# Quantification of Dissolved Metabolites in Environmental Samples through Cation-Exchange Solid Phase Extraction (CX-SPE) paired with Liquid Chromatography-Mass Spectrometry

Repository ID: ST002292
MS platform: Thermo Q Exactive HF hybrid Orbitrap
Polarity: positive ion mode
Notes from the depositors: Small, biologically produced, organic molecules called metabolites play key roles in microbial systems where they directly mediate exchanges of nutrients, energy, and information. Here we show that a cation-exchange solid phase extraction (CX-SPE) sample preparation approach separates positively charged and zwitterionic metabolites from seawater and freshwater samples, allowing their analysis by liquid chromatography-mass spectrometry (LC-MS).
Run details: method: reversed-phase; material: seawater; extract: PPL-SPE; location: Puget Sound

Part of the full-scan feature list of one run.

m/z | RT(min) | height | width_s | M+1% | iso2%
286.129 | 0.91 | 1.5e5 | 10 | - | -
246.097 | 0.91 | 1.4e5 | 3 | - | -
176.092 | 0.91 | 1.4e5 | 3 | - | -
254.139 | 0.91 | 1.4e5 | 15 | - | -
248.113 | 0.91 | 1.4e5 | 4 | - | -
277.140 | 0.91 | 1.3e5 | 3 | - | -
311.088 | 0.91 | 1.3e5 | 8 | - | -
328.139 | 0.91 | 1.2e5 | 2 | - | -
310.104 | 0.91 | 1.2e5 | 4 | - | -
252.087 | 0.91 | 1.1e5 | 1 | - | -
356.146 | 0.91 | 1.1e5 | 8 | - | -
292.139 | 0.91 | 1.1e5 | 3 | - | -
222.076 | 0.91 | 1.1e5 | 3 | - | -
266.114 | 0.91 | 1.0e5 | 2 | - | -
234.097 | 0.91 | 1.0e5 | 3 | - | -
280.129 | 0.91 | 9.6e4 | 2 | - | -
239.139 | 0.92 | 4.3e5 | 2 | - | -
179.017 | 0.92 | 4.3e5 | 2 | - | -
190.108 | 0.92 | 4.2e5 | 2 | - | -
133.541 | 0.92 | 3.7e5 | 2 | - | -
128.030 | 0.92 | 3.6e5 | 1 | - | -
200.103 | 0.92 | 3.5e5 | 2 | - | -
202.180 | 0.92 | 3.4e5 | 1 | - | -
271.129 | 0.92 | 3.3e5 | 4 | - | -
131.039 | 0.92 | 3.2e5 | 2 | - | -
139.538 | 0.92 | 3.0e5 | 1 | - | -
315.119 | 0.92 | 2.6e5 | 5 | - | -
311.124 | 0.92 | 2.6e5 | 23 | - | -
325.103 | 0.92 | 2.5e5 | 15 | - | -
267.098 | 0.92 | 2.4e5 | 6 | - | -
110.526 | 0.92 | 2.4e5 | 2 | - | -
93.058 | 0.92 | 2.2e5 | 3 | - | -
99.018 | 0.92 | 2.2e5 | 1 | - | -
209.092 | 0.92 | 2.2e5 | 3 | - | -
127.527 | 0.92 | 2.1e5 | 1 | - | -
273.108 | 0.92 | 2.1e5 | 6 | - | -
329.098 | 0.92 | 2.0e5 | 5 | - | -
174.113 | 0.92 | 2.0e5 | 4 | - | -
304.151 | 0.92 | 2.0e5 | 4 | - | -
213.087 | 0.92 | 2.0e5 | 6 | - | -
329.135 | 0.92 | 2.0e5 | 6 | - | -
218.005 | 0.92 | 1.9e5 | 1 | - | -
225.123 | 0.92 | 1.9e5 | 3 | - | -
340.114 | 0.92 | 1.9e5 | 5 | - | -
220.043 | 0.92 | 1.8e5 | 2 | - | -
203.103 | 0.92 | 1.8e5 | 3 | - | -
282.134 | 0.92 | 1.7e5 | 5 | - | -
334.161 | 0.92 | 1.7e5 | 3 | - | -
298.129 | 0.92 | 1.7e5 | 4 | - | -
241.082 | 0.92 | 1.6e5 | 4 | - | -
328.114 | 0.92 | 1.6e5 | 4 | - | -
373.125 | 0.92 | 1.6e5 | 13 | - | -
282.098 | 0.92 | 1.5e5 | 3 | - | -
206.102 | 0.92 | 1.5e5 | 3 | - | -
258.098 | 0.92 | 1.5e5 | 5 | - | -
220.118 | 0.92 | 1.5e5 | 7 | - | -
197.027 | 0.92 | 1.4e5 | 2 | - | -
299.088 | 0.92 | 1.4e5 | 7 | - | -
202.071 | 0.92 | 1.4e5 | 3 | - | -
296.125 | 0.92 | 1.4e5 | 8 | - | -
230.139 | 0.92 | 1.3e5 | 6 | - | -
234.134 | 0.92 | 1.3e5 | 2 | - | -
226.144 | 0.92 | 1.3e5 | 13 | - | -
304.139 | 0.92 | 1.3e5 | 2 | - | -
274.129 | 0.92 | 1.3e5 | 10 | - | -
290.124 | 0.92 | 1.2e5 | 15 | - | -
370.125 | 0.92 | 1.2e5 | 8 | - | -
382.125 | 0.92 | 1.2e5 | 8 | - | -
294.097 | 0.92 | 1.2e5 | 3 | - | -
331.114 | 0.92 | 1.2e5 | 9 | - | -
269.077 | 0.92 | 1.1e5 | 2 | - | -
320.134 | 0.92 | 1.1e5 | 23 | - | -
362.109 | 0.92 | 1.1e5 | 23 | - | -
288.108 | 0.92 | 1.1e5 | 26 | - | -
368.109 | 0.92 | 1.1e5 | 4 | - | -
318.119 | 0.92 | 1.0e5 | 2 | - | -
306.119 | 0.92 | 1.0e5 | 3 | - | -
238.119 | 0.92 | 1.0e5 | 5 | - | -
273.145 | 0.93 | 4.0e5 | 3 | - | -
299.124 | 0.93 | 3.3e5 | 6 | - | -
313.103 | 0.93 | 3.0e5 | 5 | - | -
343.114 | 0.93 | 2.3e5 | 10 | - | -
243.059 | 0.93 | 2.1e5 | 2 | - | -
271.093 | 0.93 | 2.1e5 | 5 | - | -
198.008 | 0.93 | 2.1e5 | 1 | - | -
222.113 | 0.93 | 2.0e5 | 13 | - | -
341.098 | 0.93 | 2.0e5 | 10 | - | -
244.129 | 0.93 | 2.0e5 | 3 | - | -
170.118 | 0.93 | 2.0e5 | 8 | - | -
142.547 | 0.93 | 1.9e5 | 2 | - | -
240.123 | 0.93 | 1.9e5 | 6 | - | -
348.177 | 0.93 | 1.8e5 | 6 | - | -
309.108 | 0.93 | 1.8e5 | 34 | - | -
385.125 | 0.93 | 1.7e5 | 15 | - | -
330.119 | 0.93 | 1.6e5 | 17 | - | -
383.109 | 0.93 | 1.6e5 | 13 | - | -
282.109 | 0.93 | 1.6e5 | 4 | - | -
313.140 | 0.93 | 1.6e5 | 18 | - | -
345.130 | 0.93 | 1.4e5 | 5 | - | -
366.130 | 0.93 | 1.4e5 | 10 | - | -
300.108 | 0.93 | 1.4e5 | 15 | - | -
369.093 | 0.93 | 1.3e5 | 4 | - | -
330.166 | 0.93 | 1.3e5 | 4 | - | -
297.145 | 0.93 | 1.3e5 | 16 | - | -
314.124 | 0.93 | 1.2e5 | 16 | - | -
295.093 | 0.93 | 1.2e5 | 14 | - | -
359.109 | 0.93 | 1.2e5 | 5 | - | -
368.146 | 0.93 | 1.1e5 | 3 | - | -
129.054 | 0.93 | 1.1e5 | 12 | - | -
304.103 | 0.93 | 1.0e5 | 20 | - | -
358.125 | 0.93 | 9.8e4 | 3 | - | -
114.055 | 0.93 | 3.0e5 | 3 | - | -
327.119 | 0.93 | 2.9e5 | 15 | - | -
355.114 | 0.93 | 2.5e5 | 16 | - | -
290.171 | 0.93 | 2.3e5 | 4 | - | -
133.086 | 0.93 | 2.2e5 | 1 | - | -
239.103 | 0.93 | 2.2e5 | 15 | - | -
246.109 | 0.93 | 2.0e5 | 2 | - | -
301.103 | 0.93 | 1.9e5 | 7 | - | -
371.109 | 0.93 | 1.8e5 | 10 | - | -
357.130 | 0.93 | 1.7e5 | 15 | - | -
353.098 | 0.93 | 1.7e5 | 11 | - | -
244.155 | 0.93 | 1.7e5 | 4 | - | -
354.130 | 0.93 | 1.7e5 | 9 | - | -
317.182 | 0.93 | 1.6e5 | 6 | - | -
303.167 | 0.93 | 1.5e5 | 3 | - | -
413.120 | 0.93 | 1.2e5 | 15 | - | -
328.151 | 0.93 | 1.2e5 | 5 | - | -
182.102 | 0.94 | 4.2e5 | 2 | - | -
165.076 | 0.94 | 3.8e5 | 2 | - | -
235.049 | 0.94 | 3.4e5 | 2 | - | -
167.082 | 0.94 | 2.0e5 | 7 | - | -
253.082 | 0.94 | 1.7e5 | 3 | - | -
132.066 | 0.94 | 1.4e5 | 3 | - | -
172.170 | 0.94 | 1.3e5 | 1 | - | -
401.120 | 0.94 | 1.3e5 | 8 | - | -
145.050 | 0.94 | 1.2e5 | 1 | - | -
103.039 | 0.94 | 1.2e5 | 1 | - | -
159.055 | 0.94 | 1.2e5 | 8 | - | -
110.097 | 0.94 | 1.1e5 | 1 | - | -
150.078 | 0.94 | 3.3e5 | 2 | - | -
210.134 | 0.94 | 2.4e5 | 2 | - | -
270.145 | 0.94 | 1.7e5 | 5 | - | -
127.039 | 0.94 | 1.6e5 | 5 | - | -
201.087 | 0.94 | 1.5e5 | 7 | - | -
315.130 | 0.94 | 1.4e5 | 2 | - | -
113.035 | 0.94 | 1.1e5 | 2 | - | -
125.038 | 0.94 | 1.0e5 | 8 | - | -
192.102 | 0.94 | 1.0e5 | 9 | - | -
169.047 | 0.95 | 4.1e5 | 2 | - | -
116.071 | 0.95 | 4.0e5 | 5 | - | -
189.124 | 0.95 | 3.8e5 | 3 | - | -
262.165 | 0.95 | 2.8e5 | 2 | - | -
238.094 | 0.95 | 2.4e5 | 4 | - | -
256.118 | 0.95 | 2.0e5 | 5 | - | -
122.529 | 0.95 | 1.7e5 | 2 | - | -
148.076 | 0.95 | 1.1e5 | 3 | - | -
153.077 | 0.95 | 2.6e5 | 2 | - | -
318.166 | 0.95 | 1.9e5 | 5 | - | -
233.100 | 0.95 | 1.9e5 | 2 | - | -
134.036 | 0.95 | 1.8e5 | 3 | - | -
198.149 | 0.95 | 1.1e5 | 2 | - | -
130.526 | 0.95 | 1.0e5 | 1 | - | -
123.056 | 0.96 | 2.8e5 | 2 | - | -
144.066 | 0.96 | 1.9e5 | 10 | - | -
279.138 | 0.96 | 1.4e5 | 2 | - | -
106.066 | 0.96 | 1.1e5 | 2 | - | -
221.092 | 0.96 | 1.0e5 | 4 | - | -
111.056 | 0.96 | 9.6e4 | 2 | - | -
149.940 | 0.96 | 9.0e4 | 123 | - | -
178.086 | 0.96 | 7.3e4 | 6 | - | -
288.144 | 0.96 | 7.3e4 | 3 | - | -
170.081 | 0.96 | 3.4e5 | 4 | - | -
172.097 | 0.96 | 1.6e5 | 19 | - | -
137.071 | 0.96 | 9.5e4 | 3 | - | -
234.134 | 0.96 | 8.3e4 | 3 | - | -
132.004 | 0.96 | 8.3e4 | 7 | - | -
195.113 | 0.96 | 7.8e4 | 3 | - | -
109.076 | 0.97 | 3.2e5 | 2 | - | -
128.107 | 0.97 | 3.0e5 | 3 | - | -
339.119 | 0.97 | 2.5e5 | 37 | - | -
154.050 | 0.97 | 2.0e5 | 3 | - | -
204.142 | 0.97 | 1.9e5 | 3 | - | -
161.081 | 0.97 | 1.6e5 | 2 | - | -
206.959 | 0.97 | 1.3e5 | 1 | - | -
204.961 | 0.97 | 1.2e5 | 1 | - | -
110.009 | 0.97 | 1.1e5 | 30 | - | -
231.134 | 0.97 | 9.2e4 | 2 | - | -
146.060 | 0.97 | 8.8e4 | 2 | - | -
152.107 | 0.97 | 3.0e5 | 3 | - | -
274.176 | 0.97 | 1.4e5 | 2 | - | -
193.097 | 0.97 | 1.2e5 | 2 | - | -
337.103 | 0.97 | 9.6e4 | 23 | - | -
228.087 | 0.97 | 8.5e4 | 5 | - | -
164.067 | 0.97 | 8.0e4 | 12 | - | -
312.144 | 0.97 | 7.9e4 | 3 | - | -
112.018 | 0.97 | 7.1e4 | 2 | - | -
130.086 | 0.98 | 2.5e5 | 7 | - | -
220.155 | 0.98 | 1.8e5 | 3 | - | -
194.018 | 0.98 | 1.8e5 | 2 | - | -
